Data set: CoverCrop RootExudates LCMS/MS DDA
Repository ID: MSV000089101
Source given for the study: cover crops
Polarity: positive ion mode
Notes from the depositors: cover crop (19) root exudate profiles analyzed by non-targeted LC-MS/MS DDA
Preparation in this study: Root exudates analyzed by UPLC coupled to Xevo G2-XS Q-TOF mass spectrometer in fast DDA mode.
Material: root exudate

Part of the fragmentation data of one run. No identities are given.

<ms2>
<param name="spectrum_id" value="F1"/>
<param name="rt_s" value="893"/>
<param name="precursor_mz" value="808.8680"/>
<masses>81.0761 114.1144 187.1277 377.1973 643.9084 686.4175 705.9129 711.8015 768.4743 773.5231 773.5723 788.0089 789.8701 808.8760</masses>
<heights>9 3 5 3 4 5 3 9 4 4 12 5 5 100</heights>
</ms2>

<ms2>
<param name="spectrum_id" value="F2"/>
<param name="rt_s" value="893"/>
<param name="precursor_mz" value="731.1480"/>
<masses>60.0593 235.1612 337.1192 341.3515 392.3185 441.2874 481.0050 573.1422 601.5450 646.8440 673.5444 703.4545 711.8194 731.1517</masses>
<heights>15 4 4 4 4 7 4 6 6 5 4 5 5 100</heights>
</ms2>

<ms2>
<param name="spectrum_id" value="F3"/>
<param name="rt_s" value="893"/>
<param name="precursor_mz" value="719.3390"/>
<masses>133.0812 178.1075 273.1843 301.0772 301.0963 302.2063 440.9720 477.3141 556.4299 628.4366 679.5233 683.4061 692.1042 717.5320</masses>
<heights>42 33 31 30 36 34 100 47 31 32 61 30 34 30</heights>
</ms2>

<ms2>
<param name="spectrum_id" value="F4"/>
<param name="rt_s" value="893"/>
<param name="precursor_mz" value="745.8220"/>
<masses>121.0646 191.9744 195.0096 321.1073 408.2800 463.2670 490.3601 499.3462 512.4247 565.3316 594.8915 653.4117 718.1680 726.8185</masses>
<heights>75 67 69 69 67 67 69 67 64 69 100 81 64 86</heights>
</ms2>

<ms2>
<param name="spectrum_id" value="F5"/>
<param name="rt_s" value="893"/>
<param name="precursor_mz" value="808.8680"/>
<masses>123.0878 283.0527 343.9852 362.9958 396.9337 513.7482 537.5056 633.3189 657.3862 692.8044 697.7462 724.0538 760.8350 808.8632</masses>
<heights>6 3 4 3 4 6 5 7 6 4 6 3 6 100</heights>
</ms2>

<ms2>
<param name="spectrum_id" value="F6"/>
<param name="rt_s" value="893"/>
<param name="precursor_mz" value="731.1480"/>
<masses>305.2146 394.2679 436.0920 449.2670 510.3599 578.9572 590.3801 645.0725 664.3651 683.1176 690.9527 703.4962 712.1308 731.1569</masses>
<heights>4 5 3 3 3 3 3 5 3 4 5 5 3 100</heights>
</ms2>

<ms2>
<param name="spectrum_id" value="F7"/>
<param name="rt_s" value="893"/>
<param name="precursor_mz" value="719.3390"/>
<masses>283.2681 399.3280 418.3843 441.3001 505.3229 569.3636 606.8895 619.0998 629.9446 634.3372 655.4235 663.7664 692.4690 702.3381</masses>
<heights>20 17 17 13 14 14 14 25 15 14 14 17 100 13</heights>
</ms2>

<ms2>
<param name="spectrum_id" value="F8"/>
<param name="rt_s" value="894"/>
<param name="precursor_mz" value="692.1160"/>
<masses>80.9518 234.1793 255.2446 363.1765 370.2672 424.2656 505.3365 605.9863 621.4036 623.5171 647.3434 657.1776 674.9357 682.8151</masses>
<heights>47 96 100 45 42 40 38 47 40 66 40 43 42 60</heights>
</ms2>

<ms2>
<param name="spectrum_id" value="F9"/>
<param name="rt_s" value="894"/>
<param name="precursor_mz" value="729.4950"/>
<masses>175.1316 177.1204 243.1565 255.1571 391.3167 416.8857 440.0722 517.8425 681.0148 696.3819 706.8113 707.4711 711.4766 729.4968</masses>
<heights>51 33 34 38 39 38 42 42 51 44 38 71 42 100</heights>
</ms2>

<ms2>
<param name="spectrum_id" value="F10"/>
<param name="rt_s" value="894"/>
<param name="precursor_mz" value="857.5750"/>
<masses>242.0742 283.2674 379.0091 660.9589 664.7317 681.2822 687.8839 760.5137 774.9570 803.1172 808.8538 816.9433 829.5666 834.8817</masses>
<heights>44 56 50 52 56 46 90 69 56 100 54 60 73 50</heights>
</ms2>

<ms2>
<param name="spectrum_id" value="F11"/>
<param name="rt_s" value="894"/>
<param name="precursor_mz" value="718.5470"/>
<masses>175.1152 177.1101 196.1023 225.1066 256.1580 316.2213 322.1966 395.7474 407.2196 525.3656 574.9648 603.9009 675.0121 691.5066</masses>
<heights>28 34 100 25 28 27 34 72 27 100 38 35 28 28</heights>
</ms2>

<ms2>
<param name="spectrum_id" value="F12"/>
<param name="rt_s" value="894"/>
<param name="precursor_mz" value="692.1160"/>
<masses>59.0591 173.1242 179.1292 264.1889 297.2711 372.1247 513.2989 541.5111 561.3619 583.8685 603.2729 633.5278 642.4083 669.8748</masses>
<heights>33 41 80 43 31 43 43 46 44 48 46 100 49 34</heights>
</ms2>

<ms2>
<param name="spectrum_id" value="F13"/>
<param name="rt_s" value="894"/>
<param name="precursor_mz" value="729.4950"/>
<masses>57.0356 117.0963 250.1717 328.2243 469.3297 496.3465 544.3521 606.2744 670.9352 685.4479 688.9950 711.7232 722.2169 729.4967</masses>
<heights>23 21 41 22 21 67 45 33 33 24 21 64 32 100</heights>
</ms2>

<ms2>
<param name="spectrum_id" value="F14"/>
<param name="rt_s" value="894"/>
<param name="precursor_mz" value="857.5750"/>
<masses>132.1046 214.1476 369.2483 453.1715 537.2665 637.4119 661.6160 677.8658 803.7266 811.5906 813.6167 829.5109 834.2240 857.5820</masses>
<heights>17 9 8 24 15 11 10 6 10 9 8 13 9 100</heights>
</ms2>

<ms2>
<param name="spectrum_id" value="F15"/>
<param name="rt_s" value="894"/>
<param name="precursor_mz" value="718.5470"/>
<masses>279.1923 301.0813 302.7142 409.2632 431.7837 438.2970 463.3382 498.9469 503.3095 505.3523 636.9814 637.9297 642.3231 697.4600</masses>
<heights>100 30 54 46 40 44 39 29 29 40 60 39 31 83</heights>
</ms2>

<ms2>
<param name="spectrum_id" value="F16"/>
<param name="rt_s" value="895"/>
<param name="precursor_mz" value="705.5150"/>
<masses>255.2197 274.1819 344.2161 347.2968 381.2245 397.7928 490.3873 497.8127 503.2934 586.3950 603.9144 623.2648 677.7405 705.5247</masses>
<heights>2 2 2 3 3 3 3 3 3 3 4 2 2 100</heights>
</ms2>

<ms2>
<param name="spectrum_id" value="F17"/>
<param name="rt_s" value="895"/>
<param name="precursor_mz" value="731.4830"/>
<masses>313.3203 350.2117 388.0539 408.0126 478.0584 490.8244 515.3546 611.4290 667.0842 690.9624 691.0837 691.2911 707.4577 731.4878</masses>
<heights>13 6 9 8 20 8 9 11 11 7 7 7 9 100</heights>
</ms2>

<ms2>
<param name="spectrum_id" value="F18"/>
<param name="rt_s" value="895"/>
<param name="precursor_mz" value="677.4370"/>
<masses>103.0765 113.1303 123.1256 200.9421 237.1493 278.2422 435.3136 437.1531 469.2767 477.3490 547.0834 596.4873 677.4424</masses>
<heights>6 9 16 6 9 8 9 8 9 6 9 9 100</heights>
</ms2>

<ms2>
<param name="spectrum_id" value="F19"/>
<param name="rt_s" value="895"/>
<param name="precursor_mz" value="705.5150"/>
<masses>123.1049 187.1293 274.1925 293.7253 381.7743 438.2821 468.3195 477.3270 479.3739 516.3253 525.8387 534.8495 555.3622 681.4347</masses>
<heights>50 100 54 54 61 68 55 98 50 52 59 54 54 70</heights>
</ms2>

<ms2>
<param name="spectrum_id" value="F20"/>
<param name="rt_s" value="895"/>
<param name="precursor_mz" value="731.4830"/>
<masses>107.9665 107.9719 117.0932 399.0111 402.7016 476.9224 489.3257 503.2957 548.6492 564.2856 696.5932 731.4898</masses>
<heights>6 5 15 7 5 9 6 6 6 5 14 100</heights>
</ms2>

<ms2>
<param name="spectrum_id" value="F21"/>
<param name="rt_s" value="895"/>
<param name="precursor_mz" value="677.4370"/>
<masses>107.9690 133.0880 203.0659 332.7197 333.1907 410.1300 416.0061 429.2924 442.1358 447.0079 447.1915 447.7804 653.2626 671.5055</masses>
<heights>27 30 44 29 45 32 30 47 100 47 45 33 38 47</heights>
</ms2>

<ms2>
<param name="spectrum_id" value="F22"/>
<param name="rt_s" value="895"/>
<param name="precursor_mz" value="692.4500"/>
<masses>178.1157 269.2608 321.0891 375.3823 430.2332 471.1236 475.3911 508.9297 549.3837 590.5054 637.3308 651.3470 657.5529 673.5660</masses>
<heights>52 50 42 69 67 88 81 44 40 77 77 42 100 65</heights>
</ms2>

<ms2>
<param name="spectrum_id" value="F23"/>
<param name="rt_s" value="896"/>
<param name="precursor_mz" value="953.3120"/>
<masses>117.0909 176.1401 214.1241 217.9475 355.0764 356.0695 400.0662 445.1319 447.1291 586.4342 756.1677 842.9855 873.7187 878.1436</masses>
<heights>72 95 62 64 69 77 62 59 90 67 85 59 85 100</heights>
</ms2>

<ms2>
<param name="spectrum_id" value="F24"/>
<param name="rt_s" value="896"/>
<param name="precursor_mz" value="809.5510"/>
<masses>173.1282 350.8991 389.2760 413.0597 480.2865 536.8545 576.1140 606.1321 615.5992 639.8762 654.9726 666.8925 715.3022 809.5524</masses>
<heights>5 5 5 6 6 7 6 6 5 6 5 5 10 100</heights>
</ms2>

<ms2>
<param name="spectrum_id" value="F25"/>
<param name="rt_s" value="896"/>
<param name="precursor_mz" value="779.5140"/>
<masses>207.0637 212.2459 235.0010 272.7619 443.2831 479.3536 494.3695 692.4489 738.0353 755.5015 779.5232</masses>
<heights>5 4 4 4 5 3 6 4 7 4 100</heights>
</ms2>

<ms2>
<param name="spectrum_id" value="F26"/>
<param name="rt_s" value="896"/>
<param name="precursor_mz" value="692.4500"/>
<masses>146.0157 206.1367 269.2538 325.0354 361.0228 408.2812 435.2757 550.3263 577.8890 621.5026 643.0933 670.4542 676.9497 692.4585</masses>
<heights>3 3 3 4 3 3 3 4 4 3 4 6 3 100</heights>
</ms2>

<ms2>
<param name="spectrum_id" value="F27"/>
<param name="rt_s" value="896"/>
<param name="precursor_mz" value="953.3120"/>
<masses>239.1277 371.1055 430.1066 431.0849 505.2972 554.1122 555.2207 641.7504 674.7104 692.7944 790.0933 838.2082 873.5268 878.7416</masses>
<heights>33 17 17 17 15 17 19 24 34 17 17 100 27 19</heights>
</ms2>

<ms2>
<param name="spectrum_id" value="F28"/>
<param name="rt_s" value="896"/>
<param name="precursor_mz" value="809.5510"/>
<masses>147.1164 177.1092 217.1303 247.0823 261.1370 329.0862 332.2151 391.1815 611.9659 620.5587 655.1651 673.9975 764.7361 809.5448</masses>
<heights>6 5 3 27 3 3 5 5 4 3 3 3 5 100</heights>
</ms2>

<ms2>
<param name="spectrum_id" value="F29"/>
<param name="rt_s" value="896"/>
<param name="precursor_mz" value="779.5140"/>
<masses>143.0716 230.1495 243.0292 377.2816 483.2449 526.0062 648.2374 684.8188 708.7180 714.0358 714.2929 743.5016 746.1790 779.5139</masses>
<heights>6 9 16 7 7 15 23 9 18 6 12 8 10 100</heights>
</ms2>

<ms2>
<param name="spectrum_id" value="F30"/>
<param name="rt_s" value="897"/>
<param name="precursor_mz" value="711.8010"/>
<masses>125.0957 242.1419 436.9114 440.3447 445.2850 447.2935 482.9366 541.4691 544.1693 551.4904 564.8869 662.7833 692.4683 711.8115</masses>
<heights>1 1 1 1 1 4 1 1 1 1 1 1 1 100</heights>
</ms2>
